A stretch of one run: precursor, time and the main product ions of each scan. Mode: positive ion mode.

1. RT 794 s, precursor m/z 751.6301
strong (>30%): 357.2797 358.2836
medium (5-30%): 345.1685 339.2710 221.1520 359.2948 135.1183 215.1799 261.1838 207.1385 147.1145 247.1713 203.1833 175.1481 275.2043 248.1749 264.1328
weak (<5%): 163.1453 235.1797 709.3842 181.1171 627.4509 625.4434 229.2001 626.4393 263.2045 249.1843 217.2023

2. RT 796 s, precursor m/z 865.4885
strong (>30%): 697.5360 698.5365
medium (5-30%): 699.5342 323.2651
weak (<5%): 397.2720 745.4450

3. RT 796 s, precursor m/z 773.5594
strong (>30%): 495.2887 771.5251 184.0732 519.2867 493.2861 413.2039 335.2562 145.0981 277.1837 342.2818 311.2573 689.4589 397.2706 613.4402 295.1506 137.0527 166.0934 371.2416

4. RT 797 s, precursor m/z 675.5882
strong (>30%): 357.2793
medium (5-30%): 358.2815 339.2682 265.2529 247.1693 149.1319 261.1860 215.1799 135.1171 275.1993 221.1538 311.2767 247.2430 321.2578 195.1365
weak (<5%): 283.2646 175.1486 161.1324 163.1481 193.1227 229.1979 201.1659 109.1016 147.1165 359.2876 207.1389 229.1616

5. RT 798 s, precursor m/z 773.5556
strong (>30%): 495.2920 519.2959
medium (5-30%): 520.2977 493.2800 311.2627 496.2993 521.3109 494.2873 522.3032 431.2178 497.2757 497.3210 147.1210
weak (<5%): 387.1851 244.0831 203.0618 137.1383 338.2816 85.0271 185.0412 249.1835 335.2688 145.0487 237.2256 379.2395 119.0824 415.2727 97.0182

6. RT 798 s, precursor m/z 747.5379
strong (>30%): 491.2627 497.3055
medium (5-30%): 492.2659 498.3094 357.2809 313.2745 307.2190 311.2617 121.0999 239.2367 491.2005
weak (<5%): 493.2691 123.1204 215.1795 277.1823 469.2828 135.0787 97.0262 319.2345 573.5037 499.3260 135.1177 491.1584 261.2178 208.1525 243.0806

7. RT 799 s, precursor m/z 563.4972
strong (>30%): 313.2744 215.1797 307.2284 233.1898
medium (5-30%): 135.1139 334.2444 308.2287 314.2770 145.1008 205.1940 121.1014 216.1813 149.1333 131.0845 159.1165 93.0650 173.1349 252.2756 147.1162 163.1481 545.4600 234.1967 257.2454 335.2455 315.2825 137.1389 239.2346 207.1010

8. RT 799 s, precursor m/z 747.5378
strong (>30%): 491.2618 497.3088
medium (5-30%): 492.2663 498.3135 357.2825 243.0846
weak (<5%): 307.2245 469.2794 127.0386 239.2389 313.2742 470.2912 121.1011 493.2620 497.2351

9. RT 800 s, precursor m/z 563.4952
strong (>30%): 313.2761 307.2285 233.1902 215.1809
medium (5-30%): 149.1335 135.1180 173.1315 334.2424 314.2809 109.0994 133.1030 123.1160 121.0982 107.0828 145.1031 159.1164 95.0839 119.0853 234.1931 205.1942 93.0685 239.2353 147.1151 131.0853 105.0678 216.1853 175.1482 308.2359

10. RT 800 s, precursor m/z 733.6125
strong (>30%): 357.2792
medium (5-30%): 359.2927 358.2833 360.2999 195.1368 149.1313 135.1165 249.1864 221.1526 339.2660 191.1427 209.1505 247.1697
weak (<5%): 203.1813 277.2205 275.2032 235.1709 263.1988 167.1083 321.2595 215.1820 121.0998 107.0858 163.1434 181.1242 147.1198 191.1770 211.1459

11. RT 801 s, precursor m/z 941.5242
strong (>30%): 773.5637 774.5724
medium (5-30%): 775.5712 415.2795 895.4661 775.5038
weak (<5%): 416.2736 896.4724

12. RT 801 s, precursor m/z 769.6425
strong (>30%): 357.2784 311.2580 359.2970 495.2948
medium (5-30%): 358.2820 335.2556 519.2910 231.1757 184.0707 415.2813 716.5734 767.5008 489.2797 117.0884 360.3102 336.2607 339.2714 263.1987 123.0411 135.1168 437.2064 278.1819 261.2276 295.1836 204.1803 342.2674 185.0440 571.4620

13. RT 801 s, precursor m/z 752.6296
strong (>30%): 357.2775 358.2853
medium (5-30%): 359.2957 335.2525 163.1489 195.1378 749.5023 311.2597 339.2625 203.1785 221.1553 121.1062 149.1317 355.2651 135.1147 181.1254 247.1690 209.1547 249.1850 261.2296 360.2969 215.1775 219.2151 336.2589 263.1963 95.0883 347.1905 315.2401

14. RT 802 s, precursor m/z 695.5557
strong (>30%): 321.2411
medium (5-30%): 397.2676 693.5033 190.9032 119.0847 109.0986 322.2628 401.2680 419.2690 201.1599

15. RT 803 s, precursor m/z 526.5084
strong (>30%): 236.2376 224.2395
medium (5-30%): 237.2397 254.2497
weak (<5%): 190.9023

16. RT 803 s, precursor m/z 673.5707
strong (>30%): 357.2784 299.2577 253.2545
medium (5-30%): 263.2354 358.2803 339.2721 141.1254 281.2471 245.2246 121.1041 215.1768 275.1998 261.1805 149.1310 300.2594 203.1803 311.2731 229.1949 189.1606 133.1056 193.1578 145.1000 247.1677 235.1706 221.1575 135.1178 105.0655 97.1010

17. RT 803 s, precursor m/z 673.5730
strong (>30%): 357.2773 299.2574
medium (5-30%): 358.2801 263.2437 141.1274 261.1843 281.2474 215.1803 201.1626 300.2643 339.2697 247.1711 163.1471 245.2262 119.0835 161.1309 135.1174 123.1165 193.1201 311.2693 217.1933 221.1538 275.2039 321.2599 125.1313 189.1696 253.2602 179.1455

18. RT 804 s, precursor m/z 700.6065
strong (>30%): 264.2699
medium (5-30%): 265.2723 252.2718 282.2819 119.0839 520.5046 697.5258
weak (<5%): 264.2184 502.4914 184.0754 698.5297 521.5105

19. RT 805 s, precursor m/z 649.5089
strong (>30%): 421.2655 562.4409 563.4477 403.2554 631.4650
medium (5-30%): 334.2340 422.2610 223.2058 410.2480 647.4780 355.1499

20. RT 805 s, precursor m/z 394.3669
strong (>30%): 134.0943 322.2527 323.2661
medium (5-30%): 324.2586 251.1639 181.0585

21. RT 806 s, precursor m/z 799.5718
strong (>30%): 521.3078 519.2916 522.3123 520.2945
medium (5-30%): 335.2584 337.2735 523.3177 499.3294 184.0691 261.2207
weak (<5%): 145.0506 336.2525 193.1621 263.2346 521.2081 797.4966 243.0759 637.4853 135.1027 217.1195

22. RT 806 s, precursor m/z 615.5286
strong (>30%): 261.2200 597.4904 337.2715 335.2577 135.1161 159.1160 205.1961 541.4631 524.4517 175.1483 598.4932 147.1200 121.1002 145.1021 245.2256
medium (5-30%): 107.0866 95.0876 339.2794 231.2083 161.1336 189.1648 333.2357 187.1510 229.1951 227.1784 263.2382 91.0530 149.1336

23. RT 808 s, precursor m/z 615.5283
strong (>30%): 597.4874 337.2729 261.2209 335.2578 149.1316 109.0995 147.1168 133.1008 135.1180 121.0993 107.0847 131.0864 161.1332 263.2394 598.4921 541.4579 119.0844 163.1494 259.2065 523.4493 159.1162 173.1329 95.0843 243.2102 338.2769 191.1790
medium (5-30%): 105.0698 187.1472

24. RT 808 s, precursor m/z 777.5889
strong (>30%): 337.2725 335.2573
medium (5-30%): 338.2789 261.2218 336.2561 369.2338 161.1335 597.4904 93.0697 615.4984 135.1174 259.2054 351.2336 147.1172 173.1325 371.2582 263.2371 163.1460 277.2136 189.1626 245.2272 616.4989 339.2940 205.1561 121.0996 209.1254 189.1251 598.4882

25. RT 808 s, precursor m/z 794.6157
strong (>30%): 337.2752 335.2593
medium (5-30%): 597.4929 338.2851 519.2922 109.1015 336.2671 521.3097 121.0983 261.2240 135.1223 523.4495 175.1432 339.2752 598.5007 263.2401 259.2079 617.4919 264.2332 133.0976 281.1873 681.4642 184.0733 682.4976 173.1320 615.5118 347.2663 187.1501

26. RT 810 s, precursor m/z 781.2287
strong (>30%): 184.0730
medium (5-30%): 356.0699 301.0545 357.0754 355.0620 373.0935
weak (<5%): 185.0760 359.0323 300.0667 225.0468 429.0871 361.0323

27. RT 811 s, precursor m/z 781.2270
strong (>30%): 184.0729 355.0702 357.0680 356.0719 299.0619
medium (5-30%): 223.0647 361.0278 359.0291 300.0611 301.0601 360.0292 372.1017 373.0930 285.0081 225.0460 358.0669 431.0874 287.0116 224.0625 371.1007 167.0559 286.0148 430.0870 362.0232 374.0885 429.0898 227.0394 226.0469

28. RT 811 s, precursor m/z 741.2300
strong (>30%): 299.0622 359.0287 167.0552 239.0957
medium (5-30%): 300.0634 225.0437 415.0371 149.0455 360.0305 355.0703 344.9771 281.0522 301.0606 285.0109 361.0256 341.0180 416.0385 429.0919 221.0856 417.0371 240.0969
weak (<5%): 168.0549 503.1077 356.0753 226.0428 282.0531 147.0649 345.9761

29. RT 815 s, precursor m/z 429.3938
strong (>30%): 165.0916
medium (5-30%): 177.0904 191.1060 205.1231 149.0965 219.1387 163.1114 166.0945 175.1114 177.1287
weak (<5%): 187.1106 135.0779 215.1393 233.1538 201.1262 173.1358 189.1283 159.1172 176.0846 137.0950

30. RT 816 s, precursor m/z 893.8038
strong (>30%): 429.3711 165.0903 430.3774
medium (5-30%): 163.1119 205.1211
weak (<5%): 166.0964 191.1039 411.3678 373.3103 219.1329

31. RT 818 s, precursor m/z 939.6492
strong (>30%): 683.3568 659.3645 684.3624 347.0979

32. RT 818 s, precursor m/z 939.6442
strong (>30%): 659.3532 683.3672 684.3648
medium (5-30%): 365.0994 162.9114 115.0787 662.3878

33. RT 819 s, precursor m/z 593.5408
strong (>30%): 313.2729 337.2764 314.2770
medium (5-30%): 575.5016 263.2383 95.0853 245.2272 109.1002 310.3121 123.1177 338.2721 239.2368 576.5150 576.4781 309.3235
weak (<5%): 279.2330 149.1346 327.3387 163.1469 311.3178 147.1204 161.1314 167.1389 133.1048 81.0687 107.0845 175.1483 261.2294

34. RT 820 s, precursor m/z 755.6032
strong (>30%): 313.2738 337.2742 575.4989
medium (5-30%): 347.1845 314.2748 338.2803 109.1003 263.2411 239.2440 753.5448 353.2435 135.1064 337.2011 371.2596 95.0389 576.5137 166.0980 165.1680
weak (<5%): 245.2172 184.0794 97.1010

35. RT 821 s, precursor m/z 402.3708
strong (>30%): 137.0582 177.0903 138.0655
medium (5-30%): 191.1076 150.0691 136.0509 178.0904 163.0806 121.0634 149.0617 109.0585
weak (<5%): 162.0777 149.0943 151.0741

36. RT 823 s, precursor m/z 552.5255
strong (>30%): 262.2544
medium (5-30%): 263.2585 250.2525 280.2657 550.6356
weak (<5%): 424.3387 281.2621

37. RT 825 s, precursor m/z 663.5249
strong (>30%): 421.2667 576.4594 577.4614
medium (5-30%): 645.4781 128.0350 601.4993 422.2675 403.2560 558.4521 334.2369 646.4841 211.0250 495.2771 559.4579 435.2829 602.4854
weak (<5%): 129.0394 185.0595 530.4576 496.2576 421.2086 551.3255 201.1682 95.0495

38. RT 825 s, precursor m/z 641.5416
strong (>30%): 237.2216 145.0596 266.2485 294.2450
medium (5-30%): 238.2247 312.2541 381.2751 399.2867 106.0488 267.2498 163.0704 295.2457 280.2626 97.0997 382.2786 400.2922
weak (<5%): 623.5138 116.0354 330.2754 313.2511 112.0758 146.0652 171.0378 121.0972 308.2566 326.2708

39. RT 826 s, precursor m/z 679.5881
strong (>30%): 301.2525 319.2664 113.0592
medium (5-30%): 302.2575 219.2131 219.1747 205.1645 145.0987 283.2413 95.0491 187.1505 131.0868 157.1001 95.0839 245.2268 137.1276 119.0875 107.0477 175.1441 177.1613 147.1153 223.1665 171.1153 123.1163 117.0733 161.1360 341.2105 188.1534

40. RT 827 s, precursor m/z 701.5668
strong (>30%): 401.2657
medium (5-30%): 402.2704
weak (<5%): 125.0199 323.2558 403.2707

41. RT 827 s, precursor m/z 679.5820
strong (>30%): 301.2533 113.0597
medium (5-30%): 319.2619 205.1580 135.1172 302.2560 283.2440 245.2273 121.1002 199.1483 223.1712 219.2103 149.1314 95.0489 109.1014 145.1016 133.0992 320.2631 159.1148 183.1397 177.1283 171.1190 95.0834 131.0869 185.1323 243.2106 151.1478 191.1419

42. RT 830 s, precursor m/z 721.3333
strong (>30%): 553.3807 554.3890
medium (5-30%): 555.3929 275.2064 554.3206 595.4733 597.4693 123.1180 508.4034 476.3562 115.0737
weak (<5%): 116.0212

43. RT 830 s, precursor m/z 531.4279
strong (>30%): 165.0913 430.3815 265.1070
medium (5-30%): 164.0844 431.3924 166.0970 238.2545 262.2512 149.0950 266.1108 205.1214 147.0768 511.4974
weak (<5%): 432.3851 137.0963 95.0846

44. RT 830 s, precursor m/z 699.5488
strong (>30%): 401.2650 321.2400
medium (5-30%): 402.2701 575.5008 322.2468 641.5175
weak (<5%): 697.4989 597.4852 95.0858 239.2443 414.2935 639.4973 598.4935 642.5076

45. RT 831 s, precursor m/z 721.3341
strong (>30%): 553.3848 554.3911
medium (5-30%): 555.3927 148.9982 554.2992
weak (<5%): 507.4121 553.2977 575.4976 108.0876 133.0872 443.2654 591.4589 335.1487 611.4808

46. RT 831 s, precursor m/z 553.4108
strong (>30%): 262.2539
medium (5-30%): 280.2632 250.2538 263.2574 147.1234 236.2379 264.2623 550.6260
weak (<5%): 191.1779 95.0686 222.2148

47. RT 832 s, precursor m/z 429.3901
strong (>30%): 165.0906
medium (5-30%): 177.0922 191.1067 149.0945 163.1089 151.0756 205.1247 179.0704 167.0685 175.1153 203.1111 233.1526 137.0932 177.1271 427.3082 165.0536 166.0917 219.1367 189.1260 135.0801 179.1074 217.1225 123.0810 109.1014 190.1003
weak (<5%): 176.0782 275.2033 178.0948

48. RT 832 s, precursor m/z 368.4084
strong (>30%): 312.3283 256.2644 130.1576
medium (5-30%): 144.1383 313.3350 285.2978 257.2664 366.2403 149.1252 187.1223

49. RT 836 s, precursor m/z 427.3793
strong (>30%): 165.0904
medium (5-30%): 166.0969 191.1062 149.0973 163.0766 163.1084 137.0958 164.0832 159.1125 233.1574 219.1361 177.0923 175.1089 174.1037
weak (<5%): 178.0939 261.1913 145.0990 205.1170 263.1684 203.1128 105.0706 173.0979 184.1226

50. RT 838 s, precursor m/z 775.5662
strong (>30%): 495.2922 401.2688 521.3081
medium (5-30%): 311.2563 243.0893 175.1294 109.0276

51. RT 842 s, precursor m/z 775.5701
strong (>30%): 497.3110 519.2935 498.3123
medium (5-30%): 520.3003 313.2698 521.3033 335.2547 499.3206 203.0514 243.0894
weak (<5%): 239.2314 187.1471 121.0985 401.2712 273.1906 519.2232 149.1369 91.0391 493.2961 185.0461 133.0978 221.2287 223.0593 497.2341 523.3173 160.1273 163.0606

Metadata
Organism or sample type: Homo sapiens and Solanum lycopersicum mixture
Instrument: maXis
Serum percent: 25
Material: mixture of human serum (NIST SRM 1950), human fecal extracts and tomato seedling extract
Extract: 70/30 methanol/water, SPE Oasis HLB
Project: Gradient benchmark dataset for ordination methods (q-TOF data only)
